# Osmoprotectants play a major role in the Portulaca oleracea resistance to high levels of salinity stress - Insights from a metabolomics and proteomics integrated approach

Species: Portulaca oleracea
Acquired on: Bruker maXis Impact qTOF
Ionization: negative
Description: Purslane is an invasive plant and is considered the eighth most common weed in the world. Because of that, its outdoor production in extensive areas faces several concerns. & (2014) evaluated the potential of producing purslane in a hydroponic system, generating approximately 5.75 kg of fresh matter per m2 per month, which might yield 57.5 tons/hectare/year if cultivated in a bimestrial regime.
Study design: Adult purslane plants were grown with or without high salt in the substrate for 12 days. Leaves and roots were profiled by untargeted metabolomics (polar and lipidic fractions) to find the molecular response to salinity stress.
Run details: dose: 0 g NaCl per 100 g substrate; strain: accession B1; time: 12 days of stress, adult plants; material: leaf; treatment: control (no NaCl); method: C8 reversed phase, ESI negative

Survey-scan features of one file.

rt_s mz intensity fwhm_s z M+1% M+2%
931 113.9 1.8e3 36 - - -
932 145.9 1.1e3 47 - - -
932 200.9 7.7e2 2 - - -
934 322.1 8.5e2 34 - - -
935 115.9 4.1e4 70 - - -
936 305.2 8.3e2 6 - - -
937 312.8 6.9e2 9 - - -
937 212.9 6.6e2 4 - - -
940 339.2 7.6e3 77 - - -
944 160.9 5.9e2 5 - - -
945 144.9 7.2e3 62 - - -
945 316.9 6.7e2 3 - - -
945 157.0 6.4e2 3 - - -
945 434.3 6.6e2 3 - - -
945 305.2 6.2e2 4 - - -
945 121.0 7.0e2 6 - - -
946 397.2 9.0e2 4 - - -
946 341.2 5.0e2 2 - - -
946 132.9 3.1e3 47 - - -
947 409.2 9.3e2 3 - - -
947 455.3 1.0e3 3 - - -
947 379.2 6.9e2 5 - - -
948 340.2 1.9e3 105 - - -
948 113.0 7.6e3 46 - - -
948 181.0 1.3e3 13 - - -
949 312.8 7.4e2 2 - - -
950 160.9 6.8e2 5 - - -
952 459.3 6.7e2 6 - - -
952 305.2 6.4e2 4 - - -
954 160.9 7.4e2 3 - - -
957 114.9 6.3e2 5 - - -
957 316.9 7.4e2 9 - - -
958 121.0 6.4e2 2 - - -
960 157.0 8.1e2 6 - - -
960 397.2 8.3e2 17 - - -
960 322.1 1.1e3 45 - - -
962 160.9 9.8e2 11 - - -
962 265.1 6.2e2 6 - - -
965 361.2 8.0e2 3 - - -
966 434.3 6.6e2 3 - - -
